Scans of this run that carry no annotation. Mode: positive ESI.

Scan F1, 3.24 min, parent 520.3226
moz = [89.0574, 133.0828, 141.0989, 156.0782, 174.0885, 177.1084, 183.0880, 201.0973, 342.1751, 360.1846];
relInt = [35, 43, 9, 100, 41, 14, 10, 15, 21, 24];

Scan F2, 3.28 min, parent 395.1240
moz = [121.0627, 158.0924, 181.0481, 199.0559, 200.1078, 204.0399, 222.0744, 233.0736, 393.1808, 395.1237];
relInt = [8, 7, 10, 6, 7, 6, 10, 8, 8, 100];

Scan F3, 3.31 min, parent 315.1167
moz = [105.0311, 130.0632, 132.0779, 144.0782, 149.0567, 150.0601, 151.0352, 159.0884];
relInt = [34, 3, 6, 4, 100, 9, 4, 13];

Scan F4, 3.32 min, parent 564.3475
moz = [89.0577, 133.0829, 134.0872, 177.1087, 245.0647, 263.0753, 301.0897, 319.1002, 338.1643, 547.3223];
relInt = [68, 100, 7, 35, 7, 14, 15, 42, 7, 17];

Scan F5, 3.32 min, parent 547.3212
moz = [89.0577, 133.0834, 177.1081, 275.1209, 285.1258, 286.1265, 293.1334, 303.0822, 319.1009, 337.0982];
relInt = [46, 52, 16, 18, 100, 15, 36, 18, 35, 38];

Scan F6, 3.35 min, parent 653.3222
moz = [133.0832, 181.0466, 337.0982, 338.1008, 653.3215];
relInt = [1, 1, 19, 3, 100];

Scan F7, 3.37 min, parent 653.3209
moz = [133.0840, 181.0452, 337.0977, 338.1002, 339.1040, 653.3220];
relInt = [1, 1, 22, 4, 1, 100];

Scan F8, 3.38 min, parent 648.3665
moz = [87.0414, 89.0574, 133.0830, 155.0674, 177.1085, 181.0455, 337.0973, 338.1008, 631.3402, 632.3419];
relInt = [12, 37, 74, 26, 25, 16, 100, 15, 36, 15];

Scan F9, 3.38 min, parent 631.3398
moz = [87.0426, 89.0572, 99.0419, 133.0831, 155.0668, 177.1074, 181.0454, 337.1000, 629.2327, 629.3011];
relInt = [10, 23, 9, 47, 17, 10, 11, 9, 8, 100];

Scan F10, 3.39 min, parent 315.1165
moz = [105.0310, 149.0566, 150.0600, 161.0622, 163.0255, 207.0505, 233.0647, 251.0759, 277.0905, 293.1362];
relInt = [37, 100, 9, 3, 3, 6, 4, 8, 5, 4];

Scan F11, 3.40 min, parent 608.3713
moz = [87.0418, 89.0577, 133.0831, 134.0862, 177.1084, 221.1348, 267.1516, 293.1542, 591.3452, 608.3691];
relInt = [8, 61, 100, 8, 40, 9, 49, 8, 21, 12];

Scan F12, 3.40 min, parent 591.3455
moz = [87.0430, 89.0577, 133.0829, 134.0866, 177.1082, 181.0910, 267.1528, 301.1222, 343.1333, 349.1530];
relInt = [8, 63, 100, 7, 37, 7, 16, 6, 6, 6];

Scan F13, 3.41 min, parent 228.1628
moz = [97.0619, 105.0656, 107.0830, 109.0986, 121.0986, 123.0773, 125.0932, 133.0986, 149.1301, 151.1088];
relInt = [33, 29, 44, 100, 25, 56, 34, 57, 37, 87];

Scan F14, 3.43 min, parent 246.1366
moz = [79.0524, 81.0684, 83.0837, 97.0988, 107.0827, 125.0926, 135.0768, 171.0969, 189.1089, 227.1224];
relInt = [22, 25, 42, 100, 58, 87, 20, 19, 30, 18];

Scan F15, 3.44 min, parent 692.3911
moz = [87.0421, 89.0575, 99.0415, 111.0413, 133.0831, 155.0675, 177.1084, 675.3647, 676.3691, 692.3894];
relInt = [16, 41, 16, 13, 100, 40, 42, 58, 20, 20];

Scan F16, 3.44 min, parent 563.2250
moz = [227.0545, 245.0643, 247.0888, 263.0744, 267.1516, 301.0894, 302.0948, 319.0999, 320.1035, 563.2239];
relInt = [4, 12, 6, 21, 3, 34, 5, 100, 14, 7];

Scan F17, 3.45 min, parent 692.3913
moz = [87.0420, 89.0576, 99.0416, 111.0415, 133.0832, 155.0672, 177.1086, 675.3634, 676.3658, 692.3913];
relInt = [17, 54, 15, 17, 100, 35, 37, 45, 14, 18];

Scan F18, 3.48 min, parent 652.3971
moz = [89.0575, 133.0828, 134.0865, 177.1082, 221.1343, 307.1440, 337.0981, 338.1031, 635.3701, 652.3975];
relInt = [57, 100, 7, 43, 9, 9, 100, 20, 18, 9];

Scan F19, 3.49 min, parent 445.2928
moz = [72.0787, 86.0943, 185.1609, 194.1122, 199.1766, 200.1792, 201.1198, 213.1554, 219.1301, 227.1713];
relInt = [7, 54, 9, 5, 100, 14, 6, 6, 26, 41];

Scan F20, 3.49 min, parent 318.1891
moz = [105.0307, 106.0343, 121.0994, 128.1042, 139.1092, 141.0988, 149.0564, 150.0596, 167.0322, 243.1454];
relInt = [45, 21, 14, 17, 9, 10, 100, 77, 17, 8];

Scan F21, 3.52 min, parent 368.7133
moz = [87.0422, 89.0574, 99.0405, 133.0818, 155.0681, 349.1609, 349.1919, 351.2087, 366.1901, 367.2008];
relInt = [5, 7, 6, 5, 5, 9, 8, 8, 9, 100];

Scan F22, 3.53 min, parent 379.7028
moz = [83.0837, 97.0987, 107.0829, 125.0932, 126.0966, 143.1028, 171.0978, 172.1018, 189.1082, 190.1116];
relInt = [5, 19, 5, 45, 5, 5, 41, 6, 100, 13];

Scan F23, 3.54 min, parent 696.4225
moz = [87.0420, 89.0577, 131.0677, 133.0830, 177.1087, 221.1337, 511.2112, 679.3953, 680.3994, 696.4231];
relInt = [7, 54, 9, 100, 46, 10, 7, 23, 8, 18];

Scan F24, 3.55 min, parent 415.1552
moz = [189.0409, 209.0431, 211.1016, 227.0548, 245.0647, 246.0673, 263.0748, 264.0784, 281.0844, 415.1546];
relInt = [4, 5, 3, 26, 79, 8, 100, 11, 5, 6];

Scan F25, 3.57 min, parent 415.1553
moz = [189.0416, 209.0448, 211.1007, 227.0546, 245.0649, 246.0677, 263.0744, 264.0760, 281.0848, 415.1588];
relInt = [6, 7, 7, 26, 92, 9, 100, 13, 9, 5];

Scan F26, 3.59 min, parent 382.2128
moz = [87.0397, 89.0571, 99.0420, 133.0829, 177.1082, 207.0489, 233.0647, 251.0763, 277.0899, 359.1747];
relInt = [23, 100, 29, 71, 33, 27, 29, 33, 37, 38];

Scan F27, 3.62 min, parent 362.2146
moz = [73.0274, 89.0579, 105.0303, 106.0327, 107.0466, 125.0916, 133.0841, 163.0731, 164.0793, 184.0387];
relInt = [16, 22, 52, 11, 22, 11, 23, 100, 8, 15];

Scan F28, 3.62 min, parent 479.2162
moz = [107.0464, 108.0495, 133.0620, 145.0618, 147.0769, 149.0561, 161.0920, 173.0563, 187.1082, 281.1472];
relInt = [100, 8, 25, 6, 16, 6, 7, 7, 29, 15];

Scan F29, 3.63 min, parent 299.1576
moz = [95.0472, 107.0470, 108.0502, 133.0613, 147.0774, 149.0927, 187.1084, 209.1125, 211.0703, 237.0867];
relInt = [9, 100, 9, 18, 10, 9, 8, 14, 10, 8];

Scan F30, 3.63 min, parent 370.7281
moz = [86.0928, 89.0581, 114.0887, 128.1043, 194.1134, 199.1737, 212.1230, 227.1715, 257.1027, 368.2049];
relInt = [16, 17, 100, 73, 25, 9, 18, 53, 9, 12];

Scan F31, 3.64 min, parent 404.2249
moz = [87.0418, 89.0578, 99.0411, 111.0410, 133.0835, 152.0667, 155.0681, 177.1082, 233.0643, 381.1843];
relInt = [43, 100, 35, 21, 63, 44, 22, 23, 18, 20];

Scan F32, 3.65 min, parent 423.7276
moz = [87.0409, 89.0576, 133.0824, 180.9846, 305.1495, 347.1595, 391.1846, 401.1814, 421.1755, 421.2057];
relInt = [64, 100, 77, 42, 45, 44, 49, 40, 37, 40];

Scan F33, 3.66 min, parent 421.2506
moz = [89.0568, 99.0418, 111.0420, 133.0828, 161.0583, 167.0673, 180.9863, 393.2021, 401.1852, 401.6839];
relInt = [31, 20, 18, 19, 25, 100, 21, 14, 15, 14];

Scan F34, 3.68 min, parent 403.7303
moz = [89.0570, 133.0835, 144.0750, 161.0625, 177.1077, 240.1093, 251.0748, 277.0875, 285.1789, 381.1859];
relInt = [81, 100, 25, 26, 34, 37, 54, 35, 35, 46];

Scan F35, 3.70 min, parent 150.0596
moz = [77.0368, 95.0467, 96.0500, 105.0322, 106.0353, 150.0597];
relInt = [21, 29, 2, 100, 9, 2];

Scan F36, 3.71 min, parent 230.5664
moz = [77.0367, 95.0462, 105.0311, 106.0349, 149.0563, 150.0596, 160.9877, 178.9976, 197.0075, 215.0174];
relInt = [8, 11, 100, 12, 58, 10, 14, 28, 50, 85];

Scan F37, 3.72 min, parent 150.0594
moz = [77.0366, 95.0466, 96.0504, 105.0322, 106.0356];
relInt = [22, 32, 3, 100, 7];

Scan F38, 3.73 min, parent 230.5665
moz = [77.0368, 95.0465, 105.0311, 106.0343, 149.0562, 150.0593, 160.9876, 178.9975, 197.0078, 215.0179];
relInt = [7, 10, 100, 9, 50, 8, 11, 27, 46, 68];

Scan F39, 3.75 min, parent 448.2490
moz = [83.0467, 87.0422, 89.0570, 99.0416, 111.0407, 133.0829, 177.1078, 233.0726, 234.0757, 235.0782];
relInt = [21, 37, 100, 31, 29, 90, 31, 53, 31, 34];

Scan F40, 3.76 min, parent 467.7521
moz = [87.0412, 89.0571, 99.0419, 105.0288, 111.0409, 133.0828, 177.1073, 363.1180, 393.2037, 465.2337];
relInt = [29, 95, 39, 29, 30, 100, 36, 38, 30, 51];

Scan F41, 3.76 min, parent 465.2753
moz = [89.0568, 105.0308, 111.0423, 133.0827, 155.0659, 177.1068, 267.0823, 375.1910, 435.2071, 463.2453];
relInt = [100, 37, 51, 82, 46, 35, 33, 34, 42, 45];

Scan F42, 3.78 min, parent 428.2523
moz = [73.0268, 80.0527, 86.0945, 89.0574, 102.0667, 111.0726, 133.0825, 177.1088, 233.0731, 425.2416];
relInt = [23, 19, 16, 100, 40, 14, 52, 13, 20, 12];

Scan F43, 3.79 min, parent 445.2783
moz = [89.0574, 133.0827, 144.0729, 177.1096, 233.0727, 234.0774, 283.0778, 301.0885, 319.0956, 425.2109];
relInt = [11, 29, 6, 14, 100, 17, 6, 39, 11, 7];

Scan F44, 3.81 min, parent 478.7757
moz = [87.0415, 89.0574, 99.0403, 111.0406, 133.0819, 155.0682, 177.1074, 233.0728, 267.1145, 267.1508];
relInt = [41, 62, 36, 16, 65, 22, 24, 29, 100, 18];

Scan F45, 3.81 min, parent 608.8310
moz = [89.0574, 133.0826, 177.1086, 195.1172, 261.1258, 305.1491, 349.1734, 393.2000, 437.2246, 481.2495];
relInt = [82, 100, 39, 17, 25, 20, 31, 36, 38, 26];

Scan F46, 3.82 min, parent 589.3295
moz = [87.0420, 89.0575, 111.0407, 133.0824, 155.0667, 177.1091, 277.0940, 333.1152, 586.2968, 586.7934];
relInt = [20, 91, 19, 100, 21, 38, 15, 13, 18, 15];

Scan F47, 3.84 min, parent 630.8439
moz = [89.0572, 133.0824, 155.0673, 177.1083, 243.1169, 305.1491, 349.1739, 393.2003, 437.2263, 481.2518];
relInt = [65, 100, 18, 37, 19, 23, 18, 26, 28, 20];

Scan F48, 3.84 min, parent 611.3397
moz = [87.0425, 89.0576, 111.0420, 133.0826, 137.0561, 155.0665, 177.1078, 608.3043, 608.8076, 609.3044];
relInt = [16, 76, 16, 100, 13, 18, 31, 36, 24, 16];

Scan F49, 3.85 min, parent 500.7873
moz = [87.0413, 89.0577, 99.0418, 111.0425, 122.0608, 133.0825, 166.0871, 177.1089, 479.2326, 481.2495];
relInt = [26, 83, 31, 24, 20, 100, 18, 36, 19, 18];

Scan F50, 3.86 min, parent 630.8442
moz = [87.0419, 89.0574, 133.0824, 155.0669, 177.1076, 323.1393, 349.1765, 393.1990, 437.2252, 481.2496];
relInt = [16, 63, 100, 17, 35, 16, 16, 19, 22, 19];

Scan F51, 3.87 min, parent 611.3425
moz = [87.0419, 89.0568, 133.0822, 137.0563, 155.0686, 177.1081, 305.1308, 311.0735, 608.3020, 609.3102];
relInt = [31, 70, 100, 18, 25, 33, 21, 33, 22, 23];

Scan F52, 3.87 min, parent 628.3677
moz = [89.0580, 133.0824, 155.0653, 177.1076, 287.1400, 311.0735, 393.1999, 437.2282, 481.2505, 525.2727];
relInt = [82, 100, 19, 50, 16, 43, 18, 34, 20, 16];

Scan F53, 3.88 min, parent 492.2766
moz = [89.0578, 120.0775, 124.0784, 133.0827, 144.0746, 166.0869, 177.1078, 435.2099, 489.2362, 489.7415];
relInt = [89, 17, 16, 100, 26, 13, 47, 13, 15, 18];

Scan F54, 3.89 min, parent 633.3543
moz = [87.0418, 89.0572, 111.0403, 133.0829, 137.0569, 155.0674, 177.1078, 199.0913, 630.3181, 630.8179];
relInt = [17, 59, 13, 100, 9, 16, 30, 9, 22, 13];

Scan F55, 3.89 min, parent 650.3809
moz = [89.0575, 133.0826, 177.1082, 305.1484, 337.0967, 338.1000, 393.1999, 437.2241, 481.2504, 525.2739];
relInt = [37, 60, 22, 12, 100, 16, 17, 18, 18, 12];

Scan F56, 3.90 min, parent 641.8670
moz = [87.0418, 89.0574, 133.0825, 155.0675, 177.1080, 311.0739, 333.0547, 335.1748, 437.2218, 481.2512];
relInt = [15, 65, 100, 14, 33, 23, 28, 17, 19, 15];

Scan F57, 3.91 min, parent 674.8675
moz = [87.0422, 89.0574, 133.0825, 177.1077, 305.1504, 349.1740, 393.2004, 437.2250, 481.2494, 525.2747];
relInt = [13, 70, 100, 33, 17, 19, 19, 27, 20, 14];

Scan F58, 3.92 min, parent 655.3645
moz = [87.0420, 89.0575, 111.0411, 133.0825, 155.0663, 177.1079, 337.0959, 338.0983, 652.3272, 652.8293];
relInt = [18, 62, 12, 100, 13, 32, 14, 14, 34, 21];

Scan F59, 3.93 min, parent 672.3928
moz = [87.0422, 89.0574, 133.0826, 177.1080, 305.1489, 349.1726, 393.1992, 437.2250, 481.2497, 525.2750];
relInt = [15, 50, 100, 37, 18, 18, 21, 26, 27, 18];

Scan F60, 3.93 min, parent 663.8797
moz = [89.0573, 111.0407, 133.0827, 177.1073, 323.1380, 351.2045, 393.2027, 437.2263, 481.2500, 525.2771];
relInt = [67, 15, 100, 37, 20, 26, 17, 22, 23, 15];

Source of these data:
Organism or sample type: Homo sapiens
Acquired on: maXis
Preparation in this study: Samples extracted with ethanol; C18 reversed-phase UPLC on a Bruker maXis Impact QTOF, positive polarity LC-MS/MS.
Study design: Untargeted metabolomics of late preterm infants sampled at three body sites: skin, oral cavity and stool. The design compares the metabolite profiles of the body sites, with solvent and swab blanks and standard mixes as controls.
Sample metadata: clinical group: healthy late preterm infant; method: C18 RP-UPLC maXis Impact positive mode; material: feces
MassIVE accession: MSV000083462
